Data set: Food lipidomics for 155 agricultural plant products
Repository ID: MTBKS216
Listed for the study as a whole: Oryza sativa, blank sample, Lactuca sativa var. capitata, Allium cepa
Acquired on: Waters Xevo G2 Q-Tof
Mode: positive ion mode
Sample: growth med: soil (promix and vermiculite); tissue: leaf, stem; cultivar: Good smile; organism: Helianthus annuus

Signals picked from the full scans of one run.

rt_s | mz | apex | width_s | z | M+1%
458 | 699.5509 | 4.4e2 | 11 | - | -
459 | 409.3860 | 1.1e3 | 9 | - | -
459 | 190.9598 | 1.0e3 | 24 | - | -
459 | 716.5077 | 7.4e2 | 14 | - | -
459 | 890.6745 | 5.6e2 | 4 | - | -
459 | 1441.0174 | 4.8e2 | 12 | - | -
459 | 692.5199 | 3.4e2 | 16 | - | -
461 | 939.7801 | 1.2e3 | 7 | - | -
461 | 882.7405 | 1.1e3 | 6 | - | -
461 | 764.6233 | 8.9e2 | 8 | - | -
461 | 983.6329 | 3.8e2 | 5 | - | -
462 | 1010.8376 | 1.2e3 | 9 | 1 | 78
462 | 964.7987 | 1.2e3 | 6 | 1 | 64
462 | 1135.9185 | 1.2e3 | 11 | - | -
462 | 900.7219 | 1.1e3 | 6 | - | -
462 | 915.6775 | 8.9e2 | 6 | - | -
462 | 908.7702 | 7.2e2 | 5 | - | -
462 | 713.4875 | 6.8e2 | 9 | - | -
462 | 1024.8618 | 6.1e2 | 7 | - | -
462 | 950.8049 | 4.8e2 | 5 | - | -
462 | 183.1497 | 3.7e2 | 22 | - | -
462 | 764.6480 | 3.6e2 | 9 | - | -
463 | 871.5832 | 1.4e3 | 11 | - | -
463 | 688.4934 | 9.7e2 | 27 | - | -
463 | 942.8034 | 8.9e2 | 7 | - | -
464 | 652.6622 | 6.3e2 | 7 | 1 | 61
464 | 873.5858 | 5.7e2 | 7 | - | -
464 | 169.1314 | 5.4e2 | 16 | - | -
464 | 830.7198 | 5.1e2 | 8 | - | -
464 | 1161.9376 | 3.4e2 | 8 | - | -
465 | 780.7079 | 1.1e3 | 12 | - | -
465 | 1123.9231 | 5.6e2 | 5 | 1 | 31
465 | 884.7661 | 5.2e2 | 9 | - | -
465 | 1052.8718 | 4.6e2 | 5 | - | -
465 | 781.5577 | 3.4e2 | 12 | - | -
467 | 880.7273 | 1.0e3 | 5 | - | -
467 | 819.7218 | 8.3e2 | 4 | - | -
467 | 190.9562 | 6.2e2 | 8 | - | -
467 | 961.8002 | 4.5e2 | 5 | - | -
467 | 1160.9042 | 3.7e2 | 3 | - | -
467 | 759.5602 | 3.1e2 | 5 | - | -
468 | 1467.0159 | 6.9e2 | 10 | - | -
468 | 715.5210 | 5.1e2 | 8 | - | -
468 | 806.7087 | 4.9e2 | 9 | - | -
468 | 994.8711 | 4.5e2 | 7 | - | -
468 | 932.8095 | 4.0e2 | 11 | - | -
468 | 781.7282 | 3.5e2 | 10 | - | -
468 | 707.6568 | 1.1e3 | 6 | - | -
468 | 429.3744 | 8.2e2 | 4 | - | -
468 | 759.5700 | 5.0e2 | 15 | - | -
468 | 782.5691 | 4.9e2 | 19 | - | -
468 | 689.4947 | 4.3e2 | 8 | - | -
468 | 670.6538 | 3.8e2 | 12 | - | -
468 | 1419.0281 | 3.4e2 | 8 | - | -
470 | 151.0754 | 1.1e3 | 5 | - | -
470 | 670.6684 | 9.0e2 | 4 | - | -
470 | 780.5636 | 7.3e2 | 9 | - | -
470 | 191.1804 | 6.2e2 | 5 | - | -
470 | 806.7298 | 5.5e2 | 14 | - | -
470 | 747.6083 | 5.4e2 | 8 | - | -
470 | 784.5671 | 3.4e2 | 13 | - | -
471 | 770.6753 | 1.6e3 | 6 | - | -
471 | 787.5762 | 1.1e3 | 6 | - | -
471 | 758.5494 | 7.6e2 | 9 | - | -
471 | 795.6712 | 6.2e2 | 7 | - | -
471 | 410.3912 | 3.8e2 | 8 | - | -
472 | 795.7042 | 1.3e3 | 8 | 1 | 28
474 | 756.5605 | 5.1e2 | 12 | - | -
474 | 926.7611 | 5.0e2 | 9 | - | -
474 | 535.4375 | 4.3e2 | 11 | - | -
474 | 885.7956 | 3.9e2 | 11 | - | -
475 | 987.8562 | 1.4e3 | 7 | - | -
475 | 891.6913 | 1.2e3 | 7 | - | -
475 | 885.7730 | 6.6e2 | 10 | - | -
475 | 892.7076 | 6.4e2 | 9 | - | -
475 | 710.4846 | 4.2e2 | 8 | - | -
477 | 872.5708 | 1.2e3 | 9 | 1 | 26
477 | 1037.8764 | 8.0e2 | 10 | - | -
477 | 870.5344 | 6.2e2 | 8 | - | -
477 | 958.8193 | 6.0e2 | 8 | - | -
477 | 917.6984 | 5.4e2 | 8 | - | -
477 | 1466.9983 | 3.9e2 | 10 | - | -
477 | 599.4938 | 3.2e2 | 10 | - | -
478 | 832.7492 | 1.3e3 | 9 | 1 | 70
478 | 794.7151 | 9.4e2 | 9 | - | -
478 | 695.4625 | 5.4e2 | 17 | - | -
478 | 647.6711 | 5.1e2 | 7 | - | -
478 | 907.5231 | 4.9e2 | 27 | - | -
478 | 949.7992 | 4.2e2 | 7 | - | -
478 | 970.8140 | 4.0e2 | 6 | - | -
478 | 697.4916 | 3.9e2 | 3 | - | -
479 | 939.8183 | 1.3e3 | 5 | - | -
479 | 712.4919 | 1.1e3 | 17 | - | -
479 | 780.5493 | 5.6e2 | 9 | 1 | 50
479 | 691.5209 | 5.0e2 | 11 | - | -
479 | 796.7445 | 3.9e2 | 7 | - | -
480 | 902.7347 | 8.3e2 | 7 | - | -
480 | 1036.8902 | 7.3e2 | 6 | - | -
480 | 910.7926 | 7.3e2 | 10 | - | -
480 | 795.7295 | 6.2e2 | 8 | - | -
481 | 966.8219 | 9.1e2 | 5 | - | -
481 | 566.5725 | 3.2e2 | 5 | - | -
481 | 783.7174 | 7.0e2 | 6 | - | -
481 | 683.6620 | 6.0e2 | 3 | - | -
481 | 758.5718 | 5.9e2 | 5 | - | -
482 | 780.5641 | 6.4e2 | 7 | - | -
482 | 939.8119 | 1.2e3 | 6 | - | -
482 | 944.8431 | 1.1e3 | 2 | - | -
482 | 754.7302 | 6.3e2 | 4 | - | -
482 | 1129.3258 | 6.1e2 | 5 | 1 | 76
482 | 641.5855 | 4.4e2 | 5 | - | -
483 | 821.7472 | 1.1e3 | 9 | - | -
483 | 755.7374 | 5.3e2 | 3 | - | -
483 | 1027.8733 | 4.9e2 | 4 | - | -
483 | 700.6455 | 3.2e2 | 2 | - | -
484 | 963.8206 | 5.0e2 | 6 | - | -
484 | 786.5731 | 3.6e2 | 3 | - | -
484 | 391.2921 | 8.8e2 | 4 | - | -
484 | 149.0276 | 7.0e2 | 3 | - | -
484 | 169.1301 | 5.6e2 | 6 | - | -
484 | 171.1503 | 4.5e2 | 6 | - | -
485 | 872.6030 | 7.4e2 | 4 | - | -
485 | 566.5846 | 4.7e2 | 6 | - | -
485 | 690.4893 | 1.5e3 | 3 | - | -
485 | 782.7264 | 1.1e3 | 4 | 1 | 75
485 | 872.6511 | 5.5e2 | 3 | 1 | 55
486 | 893.5180 | 6.9e2 | 3 | - | -
486 | 535.4279 | 4.9e2 | 9 | - | -
486 | 712.4822 | 1.1e3 | 4 | - | -
486 | 716.5234 | 9.0e2 | 7 | - | -
486 | 538.4531 | 7.9e2 | 5 | - | -
486 | 1240.9287 | 7.0e2 | 2 | - | -
486 | 766.6366 | 6.5e2 | 3 | - | -
486 | 1240.9968 | 5.8e2 | 4 | 1 | 98
486 | 956.8015 | 5.4e2 | 2 | - | -
486 | 699.6416 | 4.1e2 | 2 | - | -
486 | 861.7553 | 3.5e2 | 7 | - | -
486 | 781.5461 | 3.1e2 | 6 | - | -
486 | 170.1293 | 9.8e2 | 26 | - | -
486 | 691.5192 | 6.9e2 | 10 | - | -
486 | 756.5521 | 6.2e2 | 2 | 1 | 52
486 | 665.6323 | 5.9e2 | 2 | - | -
486 | 139.1237 | 3.7e2 | 21 | - | -
486 | 710.4885 | 3.3e2 | 6 | - | -
486 | 429.3818 | 3.2e2 | 3 | - | -
487 | 714.5043 | 1.6e3 | 5 | - | -
487 | 886.7557 | 7.9e2 | 2 | - | -
487 | 1467.0021 | 5.4e2 | 2 | - | -
487 | 549.5608 | 4.8e2 | 4 | - | -
487 | 892.5306 | 3.8e2 | 1 | - | -
487 | 907.5309 | 3.5e2 | 5 | - | -
487 | 697.4701 | 3.4e2 | 5 | - | -
487 | 771.5146 | 1.5e3 | 4 | - | -
487 | 758.5647 | 1.0e3 | 5 | - | -
487 | 782.5648 | 8.7e2 | 2 | - | -
487 | 796.7439 | 8.0e2 | 5 | - | -
487 | 675.7091 | 7.0e2 | 4 | - | -
487 | 780.5476 | 5.5e2 | 5 | - | -
487 | 149.9278 | 5.1e2 | 2 | - | -
487 | 810.7528 | 4.3e2 | 5 | - | -
487 | 114.0921 | 3.9e2 | 4 | - | -
487 | 392.2799 | 3.6e2 | 2 | - | -
487 | 691.5075 | 8.8e2 | 8 | - | -
487 | 1240.9649 | 7.0e2 | 4 | - | -
487 | 129.1042 | 5.9e2 | 1 | - | -
487 | 755.7264 | 5.3e2 | 1 | - | -
487 | 1069.3455 | 4.5e2 | 1 | - | -
487 | 925.8275 | 4.0e2 | 5 | - | -
487 | 858.7327 | 3.2e2 | 2 | - | -
487 | 680.6908 | 9.5e2 | 11 | - | -
487 | 773.5245 | 9.3e2 | 4 | - | -
487 | 149.0230 | 7.8e2 | 25 | - | -
487 | 894.5502 | 7.2e2 | 5 | 1 | 56
487 | 911.7853 | 5.0e2 | 3 | - | -
487 | 724.6930 | 4.9e2 | 3 | - | -
487 | 573.4836 | 4.8e2 | 2 | - | -
487 | 177.1642 | 4.3e2 | 4 | - | -
488 | 894.5392 | 8.5e2 | 11 | 1 | 47
488 | 684.6728 | 8.0e2 | 6 | - | -
488 | 1023.8900 | 5.7e2 | 4 | - | -
488 | 1151.9296 | 4.3e2 | 1 | - | -
488 | 695.4776 | 4.3e2 | 2 | - | -
488 | 710.4716 | 4.3e2 | 17 | - | -
488 | 338.3454 | 3.8e2 | 7 | - | -
488 | 756.5663 | 3.5e2 | 6 | - | -
488 | 167.0369 | 3.4e2 | 8 | - | -
488 | 1025.8734 | 3.1e2 | 5 | 1 | 58
488 | 784.5582 | 5.3e2 | 2 | - | -
488 | 710.4613 | 3.7e2 | 7 | - | -
488 | 673.4791 | 3.6e2 | 8 | - | -
489 | 910.8086 | 8.4e2 | 5 | - | -
489 | 715.5148 | 5.8e2 | 20 | - | -
489 | 681.6971 | 5.3e2 | 2 | - | -
489 | 782.7149 | 4.9e2 | 2 | - | -
489 | 778.5344 | 4.2e2 | 4 | - | -
489 | 713.4983 | 4.0e2 | 11 | - | -
489 | 279.1561 | 3.5e2 | 5 | - | -
489 | 759.5675 | 3.3e2 | 8 | - | -
489 | 910.7747 | 1.1e3 | 8 | - | -
489 | 963.8497 | 5.0e2 | 6 | - | -
